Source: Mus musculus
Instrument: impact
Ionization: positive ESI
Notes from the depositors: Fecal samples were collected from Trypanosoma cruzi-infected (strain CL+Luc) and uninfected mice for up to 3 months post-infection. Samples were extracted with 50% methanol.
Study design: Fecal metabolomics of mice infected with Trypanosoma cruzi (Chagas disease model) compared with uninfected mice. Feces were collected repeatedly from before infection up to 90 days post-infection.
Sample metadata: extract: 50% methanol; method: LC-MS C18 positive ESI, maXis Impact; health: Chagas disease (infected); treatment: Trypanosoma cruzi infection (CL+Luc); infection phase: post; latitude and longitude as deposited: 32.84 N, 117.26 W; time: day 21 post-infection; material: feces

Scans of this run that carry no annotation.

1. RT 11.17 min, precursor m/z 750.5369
117.0950	0.396
347.2053	0.375
409.2735	0.518
446.2882	0.440
447.2960	0.384
467.3119	0.392
475.3076	0.384
686.8148	0.394
687.4766	0.371
701.4811	0.841
701.8185	1.000
702.1515	0.547
731.4950	0.359
737.5029	0.400

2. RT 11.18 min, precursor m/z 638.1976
439.7872	0.541
460.2987	0.575
634.7702	0.940
634.9233	0.601
635.1507	0.561
635.4176	0.959
636.3994	1.000

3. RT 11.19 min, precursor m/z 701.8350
117.0953	0.824
389.2516	0.814
402.2619	0.757
431.2815	0.846
433.2763	0.824
438.2893	0.865
447.2938	0.829
460.3030	1.000
467.3123	0.746
489.3248	0.758
496.3279	0.728
505.3356	0.759
665.4426	0.730
679.4578	0.780

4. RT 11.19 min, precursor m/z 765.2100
175.1361	0.519
409.2624	0.686
410.2567	0.788
439.2776	0.806
447.2955	0.742
467.3099	0.511
468.2952	0.529
496.3311	0.506
497.3202	1.000
526.3481	0.862
621.4124	0.686
687.1369	0.822
701.8114	0.532
737.4944	0.652

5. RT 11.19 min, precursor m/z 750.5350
117.0947	0.529
409.2696	0.501
446.2841	0.835
504.3260	0.679
505.3358	0.596
533.3487	0.837
563.3696	0.684
621.4192	0.596
686.7991	0.679
687.4708	0.536
701.4827	0.762
701.8133	1.000
702.1516	0.762
737.5048	0.601

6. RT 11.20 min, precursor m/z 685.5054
380.2485	0.559
409.2691	0.674
438.2908	0.840
447.2931	0.856
467.3109	0.891
467.8105	0.530
496.3328	0.492
505.3360	0.614
525.3497	0.475
563.3783	0.478
621.4153	0.669
679.4620	0.658
682.2007	0.619
682.4609	1.000

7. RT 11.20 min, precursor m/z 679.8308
380.2461	0.703
380.7499	0.391
389.2513	0.742
409.2681	0.861
438.2899	1.000
438.7918	0.531
447.2938	0.771
467.3110	0.966
467.8120	0.429
496.3305	0.813
496.8313	0.502
505.3353	0.482
525.3516	0.662
525.8581	0.433

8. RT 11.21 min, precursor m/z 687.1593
117.0946	0.244
380.2492	0.388
389.2516	0.378
409.2698	0.355
438.2896	0.475
447.2938	0.415
467.3087	0.378
496.3329	0.322
505.3343	0.294
525.3494	0.300
563.3756	0.294
621.4148	0.289
679.4619	0.438
685.4538	1.000

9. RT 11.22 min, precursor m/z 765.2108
117.0958	0.559
186.1264	0.472
352.2182	0.447
468.3052	0.892
496.3280	0.486
497.3271	0.661
526.3448	0.469
555.8637	0.609
686.7921	0.636
687.1396	1.000
701.8245	0.692
750.1727	0.881
750.5129	0.845
750.8433	0.489

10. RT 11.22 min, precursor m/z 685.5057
175.1365	0.443
389.2519	0.579
409.2685	0.824
438.2907	0.939
438.7920	0.519
447.2934	1.000
467.3102	0.950
496.3307	0.684
505.3341	0.644
525.3480	0.572
563.3765	0.752
621.4213	0.913
679.4661	0.669
682.4590	0.828

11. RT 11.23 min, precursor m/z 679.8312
175.1362	0.395
351.2279	0.385
380.2492	0.668
389.2528	0.664
409.2677	0.864
438.2884	1.000
438.7914	0.536
447.2940	0.741
467.3125	0.952
467.8134	0.472
496.3309	0.685
496.8360	0.468
505.3333	0.406
525.3526	0.649

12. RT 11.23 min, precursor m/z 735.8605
117.0955	0.461
175.1383	0.368
409.2644	0.330
447.2892	0.383
453.2921	0.397
467.3096	0.410
477.3047	0.355
679.4546	0.382
686.8019	1.000
687.1422	0.885
687.4752	0.920
687.8230	0.376
716.1530	0.600
716.8297	0.465

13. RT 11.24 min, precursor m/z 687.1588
380.2464	0.241
389.2524	0.294
409.2683	0.403
409.7718	0.217
438.2892	0.412
447.2945	0.365
467.3104	0.388
496.3335	0.271
505.3330	0.286
525.3528	0.237
563.3754	0.255
621.4165	0.286
679.4612	0.323
685.4537	1.000

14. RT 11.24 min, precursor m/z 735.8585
395.2536	0.295
409.2671	0.272
424.2746	0.302
424.7802	0.318
467.3107	0.377
482.3142	0.322
496.3324	0.318
511.3397	0.353
686.7998	0.721
687.1365	1.000
687.4741	0.584
709.4666	0.384
716.1570	0.414
733.1686	0.283

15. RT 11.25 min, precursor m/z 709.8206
686.8033	0.896
687.0194	0.029
687.1381	1.000
687.4713	0.606
687.8066	0.308
688.1416	0.118
688.4794	0.038
706.1434	0.022
706.4843	0.059
707.1395	0.024
707.4663	0.177
707.7184	0.219
707.9688	0.191
708.2211	0.110

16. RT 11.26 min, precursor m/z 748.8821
409.2653	0.463
417.2664	0.396
446.2858	0.508
447.2940	0.543
467.3062	0.473
475.3062	0.703
496.3287	0.557
533.3502	0.398
686.8025	0.470
745.1637	0.673
745.5002	1.000
745.8369	0.805
746.1714	0.443
746.7574	0.415

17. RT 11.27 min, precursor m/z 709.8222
686.7365	0.040
686.8034	0.864
687.1368	1.000
687.4715	0.667
687.8057	0.345
688.1401	0.094
696.7170	0.028
706.1476	0.048
706.4832	0.079
706.8137	0.080
707.4684	0.142
707.7206	0.149
707.9704	0.156
708.2208	0.112

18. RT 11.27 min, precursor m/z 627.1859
467.3110	0.280
467.8127	0.333
623.4263	0.445
624.4556	1.000
624.9595	0.727
625.4436	0.398

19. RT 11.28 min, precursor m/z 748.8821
380.2498	0.620
409.2710	0.406
438.2881	0.592
446.2855	0.686
475.3085	0.669
504.3300	0.403
505.3319	0.429
591.3883	0.382
637.4169	0.429
745.1680	0.659
745.5010	0.928
745.8384	1.000
746.1715	0.468
746.5129	0.609

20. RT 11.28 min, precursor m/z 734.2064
380.2474	0.407
389.2523	0.301
409.2691	0.281
438.2897	0.423
453.2956	0.521
482.3142	0.328
554.3743	0.286
593.3885	0.290
686.8083	0.804
687.1387	1.000
687.4727	0.644
687.8055	0.387
731.1586	0.648
731.5001	0.351

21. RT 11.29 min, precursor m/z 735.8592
380.2474	0.437
389.2492	0.465
395.2548	0.408
419.2620	0.467
424.2767	0.680
453.2993	0.603
467.3120	0.691
482.3177	0.466
511.3382	0.566
569.3828	0.438
686.8026	0.822
687.1423	1.000
687.4734	0.923
733.2374	0.578

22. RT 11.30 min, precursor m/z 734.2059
117.0954	0.352
389.2533	0.311
395.2545	0.452
438.2932	0.334
453.2942	0.365
505.3345	0.363
621.4184	0.333
686.8081	0.861
687.1379	1.000
687.4716	0.582
709.4760	0.288
730.8318	0.503
731.1634	0.529
731.4935	0.343

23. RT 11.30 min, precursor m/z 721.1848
117.0962	0.149
132.1046	0.320
175.1359	0.250
438.2926	0.150
447.2955	0.163
701.4807	0.705
701.8148	1.000
702.1497	0.649
717.4982	0.202
718.4745	0.376
718.7195	0.555
718.9731	0.160
719.2342	0.219
719.4828	0.127

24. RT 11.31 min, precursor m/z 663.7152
226.9586	0.328
449.2814	0.351
512.3303	0.473
569.3698	0.314
613.9059	0.270
649.1860	0.260
660.1953	1.000
660.4484	0.828
660.6943	0.639
661.4177	0.287
661.4496	0.351
661.9747	0.260

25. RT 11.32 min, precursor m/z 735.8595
395.2536	0.476
424.2757	0.690
438.2908	0.749
453.2963	0.573
467.3140	0.600
482.3194	0.692
511.3417	0.479
540.3581	0.469
679.4640	0.496
686.8063	0.779
687.1419	1.000
687.4782	0.897
733.2358	0.671
733.4921	0.820

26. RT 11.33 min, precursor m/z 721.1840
117.0955	0.343
380.2495	0.285
409.2706	0.278
447.3004	0.263
460.3073	0.244
547.3608	0.229
679.4633	0.391
701.4815	0.701
701.8141	1.000
702.1500	0.458
718.4783	0.499
718.7333	0.622
718.9789	0.432
719.2343	0.386

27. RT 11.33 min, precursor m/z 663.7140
90.9824	0.408
115.0796	0.344
409.2650	0.388
497.3245	0.476
504.3333	0.552
526.3411	0.404
548.3636	0.328
562.3766	0.376
660.1900	0.952
660.4439	1.000
660.6917	0.656
660.9465	0.348
661.1951	0.336
661.4384	0.748

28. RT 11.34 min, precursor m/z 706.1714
380.2533	0.029
496.3281	0.036
685.7132	0.035
685.9622	0.066
686.8062	0.933
687.1408	1.000
687.4750	0.608
687.8078	0.232
688.1482	0.071
688.4791	0.031
702.1495	0.048
702.4862	0.219
702.8165	0.171
703.1560	0.099

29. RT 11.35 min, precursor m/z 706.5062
409.2679	0.035
438.2896	0.031
447.2945	0.046
679.4577	0.034
685.9480	0.035
686.8021	0.921
687.1380	1.000
687.4718	0.548
687.8079	0.252
688.1376	0.092
702.4762	0.036
702.8090	0.051
703.1552	0.053
703.4828	0.036

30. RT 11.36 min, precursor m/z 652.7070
424.2679	0.155
467.3097	0.157
591.3886	0.167
638.1777	0.312
648.9391	0.270
649.1862	0.523
649.4300	1.000
649.6931	0.276
649.8375	0.175
649.9193	0.215
650.1826	0.193
650.4097	0.288

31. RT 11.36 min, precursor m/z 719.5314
117.0957	0.444
373.2361	0.384
389.2512	0.416
409.2747	0.319
447.2885	0.316
460.3073	0.410
467.3096	0.381
505.3383	0.318
518.3435	0.314
547.3633	0.312
716.1557	0.416
716.4947	1.000
716.8290	0.552
717.4950	0.665

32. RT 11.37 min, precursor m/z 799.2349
175.1362	0.404
371.2406	0.385
447.2922	0.471
490.3189	0.601
686.8049	0.749
687.1429	0.610
720.8298	0.780
721.1588	0.390
721.8301	0.668
735.5073	0.610
735.8429	1.000
736.1735	0.780
750.1697	0.556
750.5240	0.587

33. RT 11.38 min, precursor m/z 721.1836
373.2383	0.588
380.2453	0.715
402.2623	0.796
409.2691	0.842
438.2885	1.000
447.2898	0.646
489.3200	0.852
491.3180	0.740
518.3401	0.588
525.3469	0.757
607.3994	0.586
679.4606	0.715
701.4734	0.832
718.9731	0.763

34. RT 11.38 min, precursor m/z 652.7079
133.0886	0.332
151.0890	0.228
175.1348	0.228
417.2604	0.237
421.2390	0.234
425.2638	0.231
453.7925	0.273
620.4053	0.249
649.1798	0.700
649.4365	1.000
649.6769	0.320
649.9282	0.362
650.4288	0.492
650.9279	0.279

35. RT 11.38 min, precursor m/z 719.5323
389.2491	0.640
409.2654	0.802
438.2882	0.936
460.2996	1.000
467.3057	0.868
489.3191	0.745
496.8285	0.620
505.3347	0.608
621.4125	0.606
716.1410	0.636
716.4807	0.836
716.9831	0.629
717.4953	0.649
717.7392	0.622

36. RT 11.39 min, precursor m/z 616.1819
176.0727	0.930
613.3909	1.000
614.3844	0.879

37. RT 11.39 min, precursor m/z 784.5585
99.0840	0.382
117.0934	0.307
333.1824	0.307
447.2917	0.325
526.3450	0.328
706.4867	0.313
720.8288	0.361
721.1569	0.618
721.4945	0.489
735.5046	1.000
735.8295	0.666
736.1700	0.439
736.5017	0.478
781.5243	0.463

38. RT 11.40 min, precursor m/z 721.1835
373.2397	0.771
375.2362	0.530
380.2469	0.673
409.2679	0.591
431.2769	0.888
438.2891	0.634
460.2993	0.686
467.3080	0.570
489.3215	1.000
505.3347	0.574
525.3522	0.519
547.3601	0.571

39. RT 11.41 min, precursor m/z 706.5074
380.2472	0.181
409.2671	0.264
409.7699	0.161
438.2875	0.249
447.2950	0.207
467.3101	0.304
496.3287	0.163
505.3343	0.168
554.3674	0.165
679.4607	0.168
686.8005	1.000
687.1355	0.992
687.4708	0.559
687.8056	0.247

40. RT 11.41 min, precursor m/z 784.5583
175.1403	0.485
489.3148	0.390
555.3625	0.427
687.1337	0.441
706.1533	0.393
720.8082	0.407
721.1549	0.532
735.5041	1.000
735.8318	0.878
736.1696	0.380
736.5057	0.573
737.4973	0.627
781.5224	0.634
782.5204	0.417

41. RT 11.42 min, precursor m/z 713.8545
402.2617	0.159
409.2647	0.157
431.2811	0.167
460.3005	0.165
467.3067	0.182
496.3281	0.163
518.3408	0.201
687.4654	0.209
687.7988	0.245
710.9685	0.418
711.2192	0.717
711.4733	1.000
711.7202	0.364
711.9752	0.200

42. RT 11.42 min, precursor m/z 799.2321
151.0877	0.506
403.2538	0.469
432.2676	0.454
461.2931	0.319
706.1454	0.615
707.1583	0.348
720.8232	1.000
721.1578	0.747
721.4878	0.498
735.8386	0.674
769.8536	0.454
784.2002	0.509
784.5291	0.363
795.5347	0.399

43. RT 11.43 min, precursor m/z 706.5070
117.0938	0.385
380.2464	0.440
389.2500	0.461
409.2654	0.440
438.2890	0.605
447.2944	0.445
467.3089	0.505
496.3265	0.349
505.3359	0.356
621.4130	0.406
679.4543	0.471
686.8007	0.693
687.1342	1.000
687.4722	0.407

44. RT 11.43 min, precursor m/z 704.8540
117.0954	0.345
380.2453	0.346
409.2677	0.400
438.2866	0.558
447.2903	0.431
496.3293	0.372
621.4185	0.350
679.4555	0.345
686.8025	0.361
687.1349	0.381
701.4778	0.833
701.8130	1.000
702.1458	0.710
702.4816	0.446

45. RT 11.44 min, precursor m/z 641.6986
374.2354	0.511
396.2483	0.472
535.3453	0.432
638.1590	0.489
638.3876	0.557
638.4207	1.000
638.6708	0.500
639.4142	0.852
639.7720	0.506

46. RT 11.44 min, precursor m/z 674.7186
447.2894	0.762
672.1215	1.000
672.7715	0.809
672.9427	0.723

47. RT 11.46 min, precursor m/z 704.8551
389.2512	0.728
409.2686	0.995
438.2888	0.937
438.7949	0.623
447.2925	0.697
467.3093	0.851
496.3302	0.591
505.3387	0.583
563.3765	0.564
621.4210	0.573
679.4601	0.860
701.4809	0.624
701.8143	1.000
702.1505	0.729

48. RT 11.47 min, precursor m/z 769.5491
117.0960	0.385
380.2462	0.201
475.8077	0.249
496.3269	0.204
504.3271	0.280
511.3355	0.190
706.1493	0.310
706.4803	0.386
720.8278	0.229
721.1595	1.000
721.4875	0.487
721.8294	0.251
750.5135	0.188
767.2024	0.203

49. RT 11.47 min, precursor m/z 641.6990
396.2487	0.801
417.2706	0.940
438.3001	0.770
490.3189	0.770
497.3246	0.860
519.3323	0.830
637.9104	0.830
638.1973	0.850
639.3909	1.000
639.4395	0.900

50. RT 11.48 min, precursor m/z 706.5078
117.0956	0.539
380.2478	0.670
389.2528	0.555
409.2711	0.797
438.2891	0.995
447.2949	0.754
467.3120	1.000
467.8125	0.574
496.3336	0.641
505.3350	0.596
525.3555	0.571
563.3733	0.502
621.4193	0.645
679.4609	0.809

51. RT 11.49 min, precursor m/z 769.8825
388.2433	0.327
446.2886	0.325
447.2909	0.344
504.8384	0.349
533.3475	0.327
706.1538	0.572
706.4879	0.627
706.8206	0.366
707.1565	0.327
720.8260	0.561
721.1630	1.000
721.4953	0.559
721.8276	0.287
767.5303	0.390

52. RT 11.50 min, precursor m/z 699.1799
117.0953	0.366
380.2498	0.457
389.2532	0.530
409.2701	1.000
409.7709	0.385
438.2903	0.931
438.7938	0.403
447.2924	0.587
467.3119	0.998
467.8136	0.433
496.3315	0.690
505.3365	0.364
525.3539	0.557
554.3797	0.404

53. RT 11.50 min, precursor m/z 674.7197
409.2755	0.905
641.4457	1.000

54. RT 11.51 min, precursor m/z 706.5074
380.2489	0.661
389.2544	0.563
409.2694	0.754
409.7706	0.516
438.2917	1.000
447.2973	0.678
467.3134	0.978
496.3329	0.940
505.3380	0.768
563.3777	0.506
621.4189	0.578
679.4605	0.672

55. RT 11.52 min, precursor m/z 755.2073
132.1066	0.172
409.2631	0.164
424.2805	0.150
482.3087	0.198
511.3371	0.175
706.1537	0.624
706.4879	1.000
706.8229	0.769
707.1536	0.239
707.4966	0.148
735.5051	0.283
735.8362	0.235
736.1779	0.275
753.5100	0.234

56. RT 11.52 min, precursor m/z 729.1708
706.1530	0.907
706.4880	1.000
706.7390	0.033
706.8221	0.777
707.1584	0.327
707.4927	0.141
707.8196	0.058
710.9711	0.031
711.2286	0.025
711.4741	0.038
725.4999	0.065
725.8278	0.043
726.1625	0.030
726.4902	0.032

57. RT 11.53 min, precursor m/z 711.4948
431.2820	0.085
438.2909	0.069
467.3137	0.069
489.3221	0.067
687.1450	0.075
706.8307	0.060
707.1550	0.108
707.4919	0.330
707.8250	1.000
708.1599	0.364
708.4936	0.099
709.4815	0.084
709.7347	0.075
709.9915	0.126

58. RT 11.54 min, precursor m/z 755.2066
117.0953	0.193
424.2734	0.189
438.2947	0.168
482.3189	0.214
511.3349	0.228
583.4009	0.203
679.4633	0.183
706.1550	0.736
706.4816	1.000
706.8179	0.724
707.1562	0.299
707.4908	0.276
709.4745	0.243
753.5228	0.174

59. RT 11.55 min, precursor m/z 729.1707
706.1550	0.944
706.4879	1.000
706.8229	0.724
707.1573	0.365
707.4919	0.154
707.8184	0.063
711.2303	0.042
711.4689	0.018
711.7355	0.021
725.5011	0.113
725.8323	0.067
726.1695	0.060
726.4970	0.033
726.8342	0.025

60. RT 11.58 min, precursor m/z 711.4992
117.0939	0.043
344.2196	0.042
460.3078	0.053
467.3160	0.043
518.3441	0.044
699.9628	0.043
707.1504	0.117
707.4865	0.272
707.8254	1.000
708.1583	0.339
708.4888	0.181
709.4810	0.069
709.7455	0.108
709.9973	0.088

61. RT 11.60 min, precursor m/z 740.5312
117.0927	0.407
132.1054	0.476
175.1360	0.402
380.2525	0.317
409.7712	0.285
489.3234	0.319
720.8278	0.841
721.1608	1.000
721.4963	0.505
722.4941	0.349
736.7427	0.502
737.2427	0.315
737.4843	0.371
738.5051	0.359

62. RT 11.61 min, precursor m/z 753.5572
117.0941	0.402
157.1241	0.293
431.2832	0.289
438.2855	0.255
453.2973	0.418
482.3181	0.529
535.3433	0.266
540.8567	0.282
563.3701	0.261
706.1489	1.000
706.4885	0.950
706.8159	0.412
707.1536	0.274
750.1751	0.320

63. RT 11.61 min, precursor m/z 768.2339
175.1333	0.692
359.2260	0.472
388.2420	0.461
467.3098	0.846
504.3330	0.539
678.4464	0.492
679.4486	0.580
706.1473	0.744
706.4874	1.000
706.8232	0.590
707.1520	0.662
721.1599	0.436
753.5124	0.472
764.8494	0.856

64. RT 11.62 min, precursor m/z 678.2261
117.0949	0.355
133.0880	0.449
388.2422	0.365
438.2779	0.379
446.2890	0.533
674.2509	0.365
674.6960	0.995
674.9426	0.692
675.1978	1.000
675.4469	0.743

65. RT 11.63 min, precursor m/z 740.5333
175.1387	0.335
433.2753	0.323
438.2895	0.463
467.3037	0.279
563.3885	0.273
720.8227	1.000
721.1618	0.848
721.4985	0.830
721.9750	0.296
722.5101	0.258
736.9858	0.566
737.2508	0.299
737.5066	0.390
738.4910	0.326

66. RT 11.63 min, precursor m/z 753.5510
438.2876	0.266
477.2986	0.219
482.3117	0.358
540.3597	0.251
593.3943	0.213
598.4052	0.221
679.4486	0.209
706.1501	0.865
706.4863	1.000
706.8273	0.777
707.1516	0.241
735.7183	0.211
737.4982	0.261
750.5089	0.310

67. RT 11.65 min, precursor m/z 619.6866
176.0701	0.372
540.0145	1.000
572.3857	0.391
616.1696	0.656
616.4108	0.358
617.4327	0.619

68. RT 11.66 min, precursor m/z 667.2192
226.9548	0.206
396.2515	0.125
409.2621	0.120
410.2649	0.134
439.2747	0.134
652.4391	0.224
652.9407	0.132
663.4459	0.192
663.6951	1.000
663.8254	0.123
663.9463	0.632
664.1978	0.637
664.4394	0.735
665.4177	0.235

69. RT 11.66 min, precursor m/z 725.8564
689.4583	0.049
706.0638	0.039
706.1552	0.908
706.2614	0.034
706.4874	1.000
706.8256	0.535
707.1578	0.261
707.4948	0.065
722.1631	0.080
722.2346	0.124
722.4967	0.136
722.7357	0.098
722.9990	0.036
723.9872	0.037

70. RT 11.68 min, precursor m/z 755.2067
157.1260	0.348
389.2563	0.415
395.2529	0.370
409.2693	0.383
424.2765	0.355
453.2929	0.419
482.3156	0.402
511.3372	0.459
540.3588	0.365
593.3906	0.350
706.1472	0.595
706.4818	0.818
706.8197	1.000
737.5017	0.447

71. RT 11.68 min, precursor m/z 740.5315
117.0947	0.399
402.2621	0.389
431.2805	0.397
433.2781	0.347
438.2884	0.462
460.3076	0.458
489.3296	0.397
518.3473	0.343
547.3615	0.395
736.7470	0.542
736.9927	1.000
737.2405	0.747
737.4969	0.938
738.5100	0.321

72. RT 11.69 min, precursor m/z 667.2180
197.1189	0.284
226.9554	0.300
432.2712	0.297
438.2851	0.254
526.3503	0.261
613.4023	0.300
630.6740	0.257
652.4641	0.370
663.4390	0.551
663.6885	1.000
663.9409	0.759
664.2035	0.693
664.4434	0.861
665.4672	0.281

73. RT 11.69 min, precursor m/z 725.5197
409.2716	0.101
438.2884	0.099
467.3112	0.078
496.3363	0.080
706.1530	1.000
706.4877	0.966
706.8214	0.554
707.1562	0.330
707.4956	0.106
721.8311	0.132
721.9769	0.078
722.1661	0.090
722.2369	0.105
722.4824	0.216

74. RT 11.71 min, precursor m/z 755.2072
366.2330	0.671
395.2498	0.746
402.2559	0.710
424.2751	0.706
453.3014	0.619
460.2991	0.627
511.3407	0.976
621.4289	0.722
706.1520	0.694
706.4835	1.000
736.4807	0.841
736.9943	0.726
740.1754	0.924
740.5010	0.849

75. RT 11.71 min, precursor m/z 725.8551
380.2468	0.105
438.2917	0.152
447.2990	0.116
467.3093	0.154
496.3279	0.125
525.3535	0.109
706.1500	1.000
706.4888	0.891
706.8181	0.673
707.1555	0.213
707.4965	0.133
722.2322	0.100
722.4800	0.173
722.7311	0.105

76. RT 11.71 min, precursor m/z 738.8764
402.2655	0.188
409.2680	0.256
431.2814	0.208
438.2888	0.201
489.3248	0.265
496.3327	0.207
518.3430	0.201
547.3643	0.170
735.4946	0.250
735.8366	0.213
736.4937	0.875
736.7435	0.907
736.9872	1.000
737.2397	0.446

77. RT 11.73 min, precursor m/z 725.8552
380.2483	0.200
389.2514	0.174
409.2683	0.292
447.2938	0.216
467.3099	0.225
467.8159	0.223
496.3403	0.205
525.3503	0.184
554.3748	0.166
706.1530	0.916
706.4866	1.000
706.8196	0.712
707.1544	0.287
722.4825	0.193

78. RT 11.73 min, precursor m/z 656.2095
158.9648	0.410
363.2339	0.306
482.8091	0.325
652.6929	0.579
652.9365	1.000
653.1986	0.698
653.4366	0.576
653.9733	0.336
654.4546	0.421

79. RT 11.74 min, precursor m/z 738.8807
179.1197	0.157
409.2702	0.147
431.2819	0.151
438.2930	0.184
460.3043	0.145
467.3110	0.153
489.3168	0.214
679.4603	0.170
735.4985	0.249
735.9980	0.143
736.4929	0.672
736.7450	1.000
736.9879	0.773
737.2433	0.353

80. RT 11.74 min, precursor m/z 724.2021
380.2443	0.270
409.2716	0.308
438.2879	0.268
447.2917	0.321
467.3126	0.375
496.3317	0.390
679.4578	0.290
706.1519	0.543
706.4879	0.491
720.8223	0.669
721.1620	1.000
721.4955	0.728
721.8322	0.307
722.4821	0.277

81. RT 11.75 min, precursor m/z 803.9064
226.9538	0.655
468.3006	0.438
468.8027	0.368
706.1472	0.422
706.4819	0.454
725.4960	0.794
725.8342	0.535
726.1691	0.617
740.1757	0.550
740.5052	1.000
740.8401	0.450
754.8483	0.477
755.5201	0.620
789.8882	0.395

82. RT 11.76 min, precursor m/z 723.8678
380.2487	0.374
409.2692	0.461
438.2882	0.433
447.2958	0.450
467.3101	0.785
496.3320	0.461
563.3768	0.353
679.4643	0.469
706.4906	0.381
720.8289	0.825
721.1638	1.000
721.4911	0.534
721.8326	0.377
721.9812	0.361

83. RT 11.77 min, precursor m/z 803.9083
117.0954	0.459
439.2897	0.606
468.2962	0.419
489.3232	0.469
526.3508	0.424
547.8681	0.500
725.5092	0.540
725.8336	1.000
740.1647	0.469
740.5125	0.828
740.8548	0.394
755.1932	0.586
755.5272	0.444
801.8735	0.429

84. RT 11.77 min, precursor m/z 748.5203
482.3169	0.028
489.3356	0.025
725.5002	0.730
725.6996	0.027
725.8346	1.000
726.1699	0.564
726.2466	0.029
726.5043	0.323
726.8392	0.148
727.1750	0.070
745.4963	0.031
745.8432	0.045
746.1610	0.036
746.5065	0.031

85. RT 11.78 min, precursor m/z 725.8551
380.2518	0.451
389.2536	0.727
409.2704	1.000
438.2929	0.673
438.7941	0.482
447.2980	0.454
467.3123	0.804
496.3340	0.572
505.3383	0.578
525.3584	0.629
563.3803	0.444
621.4196	0.612
679.4631	0.720
706.1565	0.442

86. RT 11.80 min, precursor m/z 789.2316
409.2734	0.288
467.3156	0.292
475.3110	0.348
504.3308	0.244
533.3503	0.299
725.5003	0.750
725.8414	0.708
726.1739	0.290
726.5007	0.281
740.1736	1.000
740.5079	0.782
740.8441	0.991
741.1894	0.457
786.5299	0.234

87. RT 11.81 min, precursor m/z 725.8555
380.2479	0.510
389.2540	0.578
409.2710	0.893
438.2908	0.879
447.2930	0.666
467.3117	1.000
467.8173	0.611
496.3292	0.537
496.8374	0.526
505.3372	0.565
525.3533	0.601
554.3773	0.454
621.4203	0.521
679.4609	0.594

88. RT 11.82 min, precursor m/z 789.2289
226.9586	0.296
409.7657	0.266
496.3357	0.431
533.3445	0.296
569.3912	0.270
583.4086	0.303
725.4990	0.579
725.8243	0.490
726.1622	0.483
740.1763	1.000
740.5078	0.891
740.8448	0.973
741.1799	0.437
785.5672	0.279

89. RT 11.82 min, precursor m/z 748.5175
703.9808	0.014
725.4117	0.018
725.5004	0.806
725.8359	1.000
726.0304	0.015
726.1683	0.683
726.5056	0.388
726.8365	0.149
727.1735	0.039
744.8427	0.026
745.5028	0.027
745.8477	0.025
746.1671	0.041
746.4927	0.016

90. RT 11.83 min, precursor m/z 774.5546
380.7552	0.123
467.3043	0.129
496.3304	0.165
725.5009	1.000
725.8388	0.990
726.1749	0.576
726.4955	0.290
726.8317	0.163
737.5026	0.165
754.8463	0.251
755.1885	0.268
755.8469	0.123
771.5216	0.150
772.1967	0.153

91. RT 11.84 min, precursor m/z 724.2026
380.2522	0.455
389.2534	0.447
409.2686	1.000
438.2896	0.918
447.2975	0.657
467.3124	0.766
467.8167	0.556
496.3282	0.754
505.3357	0.470
525.3522	0.618
554.3729	0.485
583.3945	0.453
621.4179	0.485
679.4683	0.429
